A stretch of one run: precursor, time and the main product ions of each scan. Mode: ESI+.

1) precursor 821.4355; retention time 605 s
143.0821 253
153.1006 278
200.0980 308
265.9512 265
273.2207 314
291.2594 271
309.1225 308
333.2315 296
349.2342 253
381.2184 290
395.9424 271
414.7741 259
423.2787 253
507.8389 296
508.5849 296
517.2538 259
541.4797 271
543.2545 259
545.0833 271
611.3727 284
640.2214 290
783.5138 265
785.5704 278
817.5358 999
817.6315 432
818.5477 432
818.6458 314
819.5582 419

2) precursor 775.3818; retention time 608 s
171.1092 224
213.1624 224
226.9571 504
227.9528 265
232.0848 240
263.1877 240
297.2158 255
307.2123 301
311.2580 877
313.2741 800
339.2853 245
362.9245 229
430.9144 326
431.2793 255
436.3811 250
493.4153 229
523.3230 398
539.7411 250
597.5101 235
613.4785 433
643.0930 229
753.4269 301
753.5307 229
771.4841 999
772.4819 382
772.5995 535
773.4999 474
773.5923 240

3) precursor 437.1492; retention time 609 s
173.9449 480
184.8601 753
216.9218 376
251.1334 545
275.1086 584
285.1021 480
371.1581 467
376.2780 532
387.4097 454
394.2898 480
400.2706 662
400.7923 649
416.2634 584
417.2627 519
432.7558 571
434.7449 480
435.2180 999
435.2650 480

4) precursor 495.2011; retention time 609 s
158.9659 161
163.1409 144
173.1300 153
176.1170 116
199.1709 108
226.9498 999
242.2806 230
270.3130 105
287.2468 114
294.9424 122
307.1396 122
343.8828 136
353.2293 119
362.9258 447
362.9648 139
429.3730 142
430.2971 122
437.2177 119
447.2561 111
455.3151 116
457.1258 125
463.7635 119
492.2986 183
492.3648 114
492.5468 391
493.2234 108
493.3124 219
493.5533 250

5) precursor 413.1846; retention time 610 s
165.0474 273
205.1545 297
211.1485 289
234.0872 273
279.0771 281
295.1856 289
301.1373 999
302.1509 312
330.1487 297
343.1268 320
349.0309 273
351.2761 429
371.1668 320
372.1521 250
374.2742 281
397.0334 320
410.2009 273
410.4704 484
411.1577 242
411.4690 343

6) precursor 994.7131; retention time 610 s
474.3235 47
519.3680 43
522.5947 999
523.5998 528
524.6047 134
525.5905 41
945.4854 54
991.6327 65

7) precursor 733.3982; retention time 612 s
185.0984 619
226.9488 915
235.0256 591
257.1382 577
263.1589 746
265.9682 591
267.9904 732
302.1418 591
342.1909 549
343.1781 647
345.2418 703
395.2153 591
407.0471 732
430.9037 563
446.8770 549
451.3638 816
533.2615 563
544.4393 563
596.9951 619
601.1445 662
635.8152 732
664.4127 662
667.3702 746
667.4165 591
698.4531 549
729.4589 549
729.9745 647
730.5944 999

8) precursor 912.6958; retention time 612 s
455.3123 41
522.5944 999
523.5961 486
524.6001 126
872.4990 59
909.5472 60
909.6343 47
910.5417 51
910.6669 47

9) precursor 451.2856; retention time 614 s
139.0743 298
144.9930 284
183.0710 243
197.1093 312
206.1102 396
217.1114 375
247.0574 278
274.0176 271
313.0998 312
393.2952 326
395.1956 257
405.3428 250
405.3788 298
413.2679 999
414.2602 451
419.2449 271
427.1409 250
437.2549 368
448.2157 278
448.2614 479
448.7635 340
449.1937 624

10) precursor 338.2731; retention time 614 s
97.0975 166
107.0827 199
111.0789 162
114.0917 162
128.1019 199
139.1470 140
153.1232 147
163.1382 136
195.1754 184
221.2207 140
223.2052 136
240.2277 140
254.2531 155
254.2937 173
267.2613 170
282.2973 133
283.2801 155
296.2906 136
303.3034 583
321.3145 999
322.3260 170
322.3603 195
323.3292 136
336.3344 192

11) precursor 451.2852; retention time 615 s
171.0123 641
226.8848 701
238.0683 820
252.9865 567
266.8578 805
397.1306 582
411.1404 626
413.1416 999

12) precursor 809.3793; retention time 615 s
146.0592 154
184.9955 152
200.9790 147
243.0098 182
315.0141 222
372.9941 346
413.0943 426
433.6809 157
485.0928 209
523.1680 481
541.1434 284
582.1732 172
595.1746 999
596.1803 277
597.1686 152
609.1835 262
637.2080 277
638.2040 152
651.2233 157
652.2113 154
665.2276 167
666.2264 209
693.2484 304
711.2672 189
723.2562 152
724.2497 152
791.3424 212
807.2784 159

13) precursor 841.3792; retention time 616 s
90.9529 500
159.9298 473
172.9691 526
208.9442 464
216.9773 412
217.9895 473
226.8839 832
258.2028 429
283.1253 421
293.1198 447
339.2191 508
340.1908 438
389.0956 674
413.1340 500
430.7819 508
451.2459 552
493.0722 464
549.1686 631
559.1143 937
563.1548 429
566.7271 438
613.2723 456
634.6660 421
697.2234 447
703.6870 438
838.2720 552
839.2687 999
839.3683 596

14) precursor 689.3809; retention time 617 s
147.0734 695
149.0440 536
226.8792 811
313.1773 507
323.0774 652
369.1364 536
419.2040 724
431.0960 652
447.8911 579
462.2656 507
521.9610 550
523.4529 738
585.0831 608
594.0440 550
617.3398 623
620.2151 521
624.6675 579
626.3991 579
655.2302 594
657.1974 680
668.3220 536
685.3660 999
686.2142 463
686.7626 825
687.1788 796
687.2652 507
687.3350 492

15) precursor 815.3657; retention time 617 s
126.9972 175
198.9610 171
201.1108 179
233.0427 191
273.0262 171
273.1150 245
294.8429 175
301.0103 187
317.1082 175
333.1569 171
339.1900 338
385.1270 171
472.8092 179
488.0979 222
497.1618 999
498.1599 540
523.1689 179
524.1662 229
536.1432 264
540.1694 233
559.1256 249
586.3061 210
597.1709 175
614.3035 175
744.2363 179
811.3121 451
812.3079 330
813.2613 447

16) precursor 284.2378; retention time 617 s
100.9211 725
111.0528 999
134.9633 725
149.0853 757
204.0984 773
206.0300 596
229.0841 564
262.8111 677
264.8502 741
266.2019 596

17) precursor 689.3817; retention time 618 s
163.9396 722
216.9267 599
218.9210 599
226.9574 645
229.1629 738
236.9267 707
251.1618 676
280.9047 783
339.9932 661
342.3012 768
447.3185 876
455.2866 876
486.9088 645
518.2646 645
557.6011 722
617.3219 630
620.3909 783
620.4850 661
627.5134 630
650.7277 615
652.7545 661
666.8919 707
671.5762 599
685.5032 707
686.7518 707
687.3373 661
687.3841 999
687.5678 983

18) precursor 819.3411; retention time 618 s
95.0826 122
129.0539 105
163.1452 113
172.1206 99
185.0400 88
187.0989 116
189.1676 105
211.1511 130
226.9496 246
260.2062 101
334.2282 105
339.2858 150
498.8714 90
517.2764 999
518.2800 257
522.3086 94
523.3260 118
535.2782 107
543.2910 366
544.2934 190
637.4858 94
656.5015 141
657.4465 130
694.4355 92
814.9313 92
815.5131 507
816.5303 738
817.5389 923

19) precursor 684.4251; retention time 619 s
95.0923 196
119.0801 277
126.0851 191
133.0859 273
147.1163 435
167.1372 239
221.1465 229
226.9513 244
227.1641 282
306.8882 201
315.1697 196
317.0837 225
373.2687 191
401.2062 182
429.0880 186
480.5631 196
481.8770 249
493.3315 244
498.9203 196
508.5397 205
575.4270 249
665.4520 459
665.5309 191
668.5631 196
675.8836 191
681.3781 234
682.3877 392
684.4338 999

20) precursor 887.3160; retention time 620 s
146.9685 50
158.9609 45
299.0687 56
313.2850 45
321.1811 54
334.2523 49
347.1901 65
428.2911 47
474.0102 52
481.5490 45
483.2651 51
495.2907 64
517.2694 121
518.3622 55
522.5901 104
532.2900 50
543.2891 58
583.2917 45
815.5078 82
817.5372 60
819.4975 999
820.4993 658
821.5058 124
822.4992 77
841.4760 87
842.4907 89
884.5956 71
885.5482 81

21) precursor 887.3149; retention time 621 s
173.0822 46
178.9185 54
226.9461 69
257.2236 53
259.2156 47
365.2012 43
395.2378 46
429.3054 45
480.5520 73
481.5508 46
517.2722 67
518.2859 77
519.2831 54
543.2823 76
544.2958 77
566.3308 44
591.2412 53
815.5168 70
817.5375 68
819.4960 999
820.5003 346
821.5090 179
822.5123 64
841.4812 148
842.4883 45
847.5416 44
884.5267 43
884.5890 71

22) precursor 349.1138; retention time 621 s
112.0432 999
158.9311 856
160.1349 958
218.1733 734
265.9609 958
347.1308 713
347.1750 734

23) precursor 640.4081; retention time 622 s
111.1184 194
135.1202 198
158.0993 239
158.9612 194
175.1459 225
177.1106 437
183.2185 198
317.0829 220
336.9320 194
362.9157 198
382.2136 230
385.3593 324
456.2880 198
471.0999 207
479.3763 230
480.5620 198
494.5774 256
522.5984 239
569.3187 261
579.4037 198
579.4660 230
602.4460 202
623.5027 446
624.5176 355
637.2921 284
638.2994 234
638.4725 329
640.4031 999

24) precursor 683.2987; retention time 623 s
138.0178 588
167.0985 458
190.1293 494
225.0517 505
227.1970 470
232.1454 458
257.1762 599
283.2625 505
299.2672 564
311.2431 447
326.1328 517
362.9334 517
415.2450 482
431.3164 458
435.2221 458
440.1884 470
474.9437 517
492.2932 505
581.3270 552
614.3456 517
617.5126 482
664.4448 599
679.5007 494
680.4120 458
680.8636 564
680.9260 505
681.2895 458
681.4681 999

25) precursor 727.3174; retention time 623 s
92.9545 454
97.1052 434
127.0364 454
135.1135 454
161.0935 565
189.0800 424
217.1199 444
226.9580 514
227.0920 464
252.8675 999
266.9618 484
299.2018 565
381.2890 474
385.1960 474
392.2694 414
393.1369 454
400.1113 444
416.9537 535
465.2498 464
492.5360 494
524.8127 424
657.3797 454
658.3701 514
660.3049 646
685.4426 908
686.4478 545
725.4360 646
725.5842 505

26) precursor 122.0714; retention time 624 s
51.9800 124
77.0673 153
92.0453 89
106.0639 270
107.0712 999
108.0710 72
120.0819 97

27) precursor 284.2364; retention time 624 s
98.0959 956
125.1326 890
129.9866 912
150.0605 934
177.1054 760
185.1088 956
189.8904 999
193.1204 782
219.9877 847
266.2847 847

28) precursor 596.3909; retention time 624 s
127.0362 434
165.1696 484
178.1237 404
226.9509 767
230.1092 474
231.0852 393
267.1695 434
283.2568 424
294.9487 434
306.8907 444
315.1091 464
326.0640 474
327.1896 999
328.1975 393
347.1624 424
354.9129 535
362.9348 515
487.2987 444
509.2749 404
512.5717 474
525.2911 444
526.3033 424
559.3069 454
562.3699 454
564.8499 444
577.6570 434
579.4821 666
580.4888 454

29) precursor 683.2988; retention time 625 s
133.0994 628
159.0390 709
238.9889 838
243.1503 854
265.1439 757
278.2226 918
311.2989 612
323.2639 644
325.3027 838
327.8774 628
341.0206 677
362.9294 725
398.3137 677
467.2728 628
493.2563 886
512.0897 806
526.4357 677
558.2768 677
601.2601 725
616.3323 644
632.2363 660
657.8519 999
667.5022 821
680.4964 838
680.9354 693
681.3196 677
681.4027 677
681.4724 789

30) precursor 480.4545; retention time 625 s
174.2046 589
177.1134 602
225.1052 691
226.9558 691
242.2902 576
243.2901 551
256.3012 678
317.1117 704
371.1577 653
395.2660 807
400.2264 551
409.2171 589
411.2375 704
437.2748 589
439.7249 640
441.2972 973
443.2870 640
447.2449 999
452.2215 627
454.3312 627
467.2344 717
474.3629 858
477.2781 961
478.3014 973
478.4223 627

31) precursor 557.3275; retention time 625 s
147.0751 514
158.9642 647
210.1372 661
225.1022 749
238.1162 647
288.1607 588
314.1775 779
331.1465 632
355.2169 808
362.8100 602
420.8795 558
422.8616 647
424.8853 588
433.3392 529
445.3632 588
475.8328 632
480.5625 573
491.4367 735
514.1680 573
515.3373 573
517.0598 588
554.3694 573
554.8691 808
555.3038 999
555.3549 720
555.4161 573
555.5209 529
557.3205 470

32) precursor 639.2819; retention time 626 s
127.1081 400
128.9588 452
226.9484 410
261.1288 473
263.0971 589
266.1008 442
269.2227 442
283.0963 589
311.2921 379
312.2723 431
336.1914 452
362.9246 494
432.9155 473
448.1643 400
511.3250 463
541.2302 515
552.3083 421
569.3114 999
569.3661 400
575.1829 484
581.4226 389
597.2615 389
607.8900 442
615.2563 421
628.7493 410
634.8812 400
637.2951 652
637.4556 410

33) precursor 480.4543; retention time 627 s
113.1309 704
123.1156 819
140.0663 655
151.0815 819
171.1510 573
223.0059 884
226.0411 753
226.2535 606
243.2906 999
264.1703 573
312.9308 688
315.2583 590
349.2017 639
355.1314 753
396.6922 573
397.1758 835
413.2570 819
438.2457 753
441.2950 835
461.4042 737
465.0100 573
465.3362 590
477.2831 917
477.3514 655
477.7715 720
478.1935 737
478.3367 737
478.9291 917

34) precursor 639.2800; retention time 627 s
107.0868 618
151.1109 565
164.9195 591
190.9013 696
200.9551 999
217.0615 696
226.9525 985
232.9741 578
233.1503 526
236.1893 526
253.0703 605
299.2779 631
357.2494 618
362.9585 565
375.2215 723
378.7294 552
432.9301 605
459.2099 644
537.3636 605
557.2726 526
562.9944 605
569.3187 684
572.3814 565
572.5083 526
609.3932 749
636.4506 736
637.3947 565
637.7585 618

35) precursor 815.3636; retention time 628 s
151.1349 363
173.1006 445
187.1502 349
207.1479 431
232.9704 328
239.2442 321
266.9549 315
303.2350 308
314.9925 328
317.2071 315
321.8630 308
333.2409 390
367.1661 321
386.3053 335
425.2606 315
425.4840 308
430.9122 390
497.3054 999
498.3206 363
522.5895 308
540.3030 369
541.3011 417
681.4286 335
811.4730 465
811.5477 438
812.6435 321
813.4414 410
813.6534 315

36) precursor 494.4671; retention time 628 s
170.9475 386
217.1049 491
226.9501 999
249.1064 333
274.8079 517
284.2556 342
297.1467 395
306.2813 333
312.2861 403
335.2796 333
409.1402 386
410.1995 342
423.1559 438
427.2793 421
428.2897 333
437.2412 544
451.3245 377
452.2931 570
455.1498 395
455.3153 430
459.3578 342
463.7567 368
467.2943 359
477.4223 359
491.2984 351
491.3420 552
492.3583 395
492.5461 920

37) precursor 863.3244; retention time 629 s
259.0804 43
299.0666 143
455.2686 50
493.2951 45
517.2737 150
518.2734 62
519.2878 171
520.2921 64
522.5941 55
793.5378 45
794.5464 47
795.4987 999
795.6196 56
795.6671 42
796.5030 644
797.4991 280
798.4995 54
817.4772 95
818.4814 42
845.5164 74
846.5190 50
859.5444 126
860.5304 89
861.5351 76

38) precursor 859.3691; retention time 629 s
109.0973 41
203.1437 43
226.9524 70
255.2044 46
273.2185 60
296.1186 41
329.1144 64
401.2805 82
441.3017 53
480.5360 82
494.5555 43
517.2729 126
518.2751 48
519.2871 185
523.3204 52
527.2968 40
568.3738 43
791.5660 41
793.5424 53
795.4984 999
796.5034 555
797.4995 106
815.5488 70
817.4833 95
845.5227 40
856.4969 55
857.5223 52

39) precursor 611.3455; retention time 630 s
119.0821 455
121.1013 544
133.0985 449
159.1113 505
161.1290 788
173.1313 455
185.1292 444
199.1459 338
226.9469 377
239.1776 488
241.1934 999
257.2354 527
259.2046 710
331.2371 316
333.2400 943
334.2345 477
335.2534 910
336.2622 666
337.2690 621
339.2829 322
341.2842 400
419.2755 438
476.3364 322
499.2531 400
593.4502 322
594.4479 488
609.3574 455
609.3963 593

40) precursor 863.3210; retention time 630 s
517.2730 113
519.2896 158
532.3008 45
793.5338 50
795.5017 999
796.5028 335
797.5085 260
817.4767 70
859.5431 85
860.5381 100
861.7055 48

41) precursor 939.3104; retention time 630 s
503.2432 172
518.2188 124
522.5962 245
523.5963 263
624.2335 212
626.2369 212
679.3858 136
795.4971 116
880.4508 715
881.4569 524
882.4492 508
883.4585 152
884.4629 142
896.4495 132
898.4678 681
899.4672 533
900.4630 248
900.5328 447
900.6592 124
901.4662 236
901.5432 218
902.4765 131
916.4778 999
917.4816 409
918.4739 632
919.4684 253
935.5502 167
936.5701 286

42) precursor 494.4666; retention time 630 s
99.0818 219
157.0979 309
158.9639 286
197.0754 236
226.9494 831
262.1008 275
263.0907 208
267.0689 202
357.8846 202
361.1632 258
374.6583 292
408.8107 326
422.7880 275
427.2265 264
427.2946 303
428.0000 236
428.2800 264
429.3060 224
447.2128 196
455.3041 196
463.2773 292
465.7818 196
475.2687 241
491.1589 253
491.2692 213
491.3000 354
492.2885 735
492.5482 999

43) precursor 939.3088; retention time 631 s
226.9492 242
392.9005 132
503.2433 366
504.2411 148
522.5946 418
523.6016 219
598.2148 151
607.2498 184
626.2249 123
627.2387 150
852.4656 123
880.4575 690
881.4537 456
882.4473 341
883.4655 228
898.4666 744
899.4757 675
900.4702 508
900.5333 593
901.4570 219
901.5379 704
916.4779 951
917.4693 295
918.4812 999
919.4739 253
935.5528 280
936.5485 196
937.5701 132

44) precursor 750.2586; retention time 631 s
694.3639 44
709.3782 999
710.3847 451
711.3794 554
712.3818 247
713.3746 44
747.5978 67
748.5963 41

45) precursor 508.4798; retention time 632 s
156.0722 444
158.9591 555
165.0728 455
239.1494 488
241.2866 544
242.2826 488
256.3012 488
265.9689 433
270.3202 544
271.1462 444
271.3199 477
303.1629 699
315.7919 433
321.8673 444
331.1724 455
339.0584 455
399.2404 444
438.2420 999
439.1458 466
454.3913 600
462.9611 433
491.4287 677
492.4332 777
504.8000 533
505.3413 788
505.5469 455
506.3544 999
506.5438 866

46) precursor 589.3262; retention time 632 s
121.0971 819
135.1114 688
163.1407 852
172.0711 950
173.0748 885
178.9882 852
217.0849 803
234.1631 655
259.2260 639
284.1188 721
287.1285 672
321.2322 803
349.1718 770
391.1988 688
409.3747 672
461.3271 835
463.3007 803
477.1931 704
510.3409 672
517.3456 721
525.2825 868
531.2691 770
531.3654 754
549.4090 852
573.4860 950
586.5638 737
587.4219 967
589.3229 999

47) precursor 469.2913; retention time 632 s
116.0489 344
153.0567 331
172.1149 999
179.0734 344
185.1255 331
197.9734 241
253.1272 283
265.9652 462
271.3101 255
273.2144 283
275.1055 255
300.2390 303
333.8210 303
384.1739 296
411.1965 296
422.2487 283
425.2512 441
427.2754 779
428.2934 269
440.7526 303
450.4088 248
466.5286 992
467.2222 269
467.5334 613

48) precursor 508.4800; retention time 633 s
125.0502 333
173.0770 380
185.0817 411
191.1318 380
226.9507 999
239.1518 395
256.2972 813
261.1060 325
268.3025 341
284.2891 341
284.3292 349
305.2027 349
311.2847 411
371.1497 325
381.1795 356
428.2918 341
442.2884 333
449.4284 411
463.3624 325
467.8018 341
471.1026 380
471.6831 434
476.1665 364
492.5352 356
504.0211 325
505.2906 434
505.3308 325
505.5272 333

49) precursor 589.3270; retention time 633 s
127.0384 775
151.1153 723
169.0096 620
183.0927 810
186.0854 896
199.0936 672
218.0793 672
252.8797 878
319.1414 620
333.2459 758
347.7854 723
375.0854 603
382.2525 672
385.8829 740
388.8985 689
417.2497 706
445.3249 620
447.2695 689
481.2602 740
487.7686 603
525.3039 637
573.4846 654
586.4321 689
586.4707 999
587.1600 689
587.4203 740
587.4589 672
587.6174 586

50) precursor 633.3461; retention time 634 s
111.0386 241
155.0715 302
158.9624 790
215.0834 252
226.9503 746
247.2065 220
263.1514 269
265.9542 220
287.1443 241
294.9347 318
309.0521 285
343.1731 269
355.1149 236
361.2343 203
362.9245 999
363.9224 373
430.9119 949
475.2546 209
495.1214 280
495.9630 263
498.9004 291
507.3272 220
566.9081 296
608.3843 214
630.3606 324
630.4106 230
630.5055 220
631.2604 209

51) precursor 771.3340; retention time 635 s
137.1329 492
147.1134 235
163.1045 251
187.0112 241
199.0576 230
226.9496 643
252.1142 246
265.9639 246
287.1207 246
309.2585 261
320.2475 241
339.2843 277
362.9170 418
366.1407 272
395.2335 251
430.9154 748
442.2916 241
491.2645 345
492.2590 413
498.8960 335
519.2991 366
566.8913 403
567.8893 261
600.0596 303
633.9577 235
640.4169 251
722.8284 267
769.4797 999

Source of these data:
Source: Cyanobacteria
Mass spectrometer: maXis
Preparation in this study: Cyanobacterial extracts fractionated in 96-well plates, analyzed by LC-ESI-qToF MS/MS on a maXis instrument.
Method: LC-ESI-qToF MS/MS, maXis
Dataset: Cyanobacteria
Accession: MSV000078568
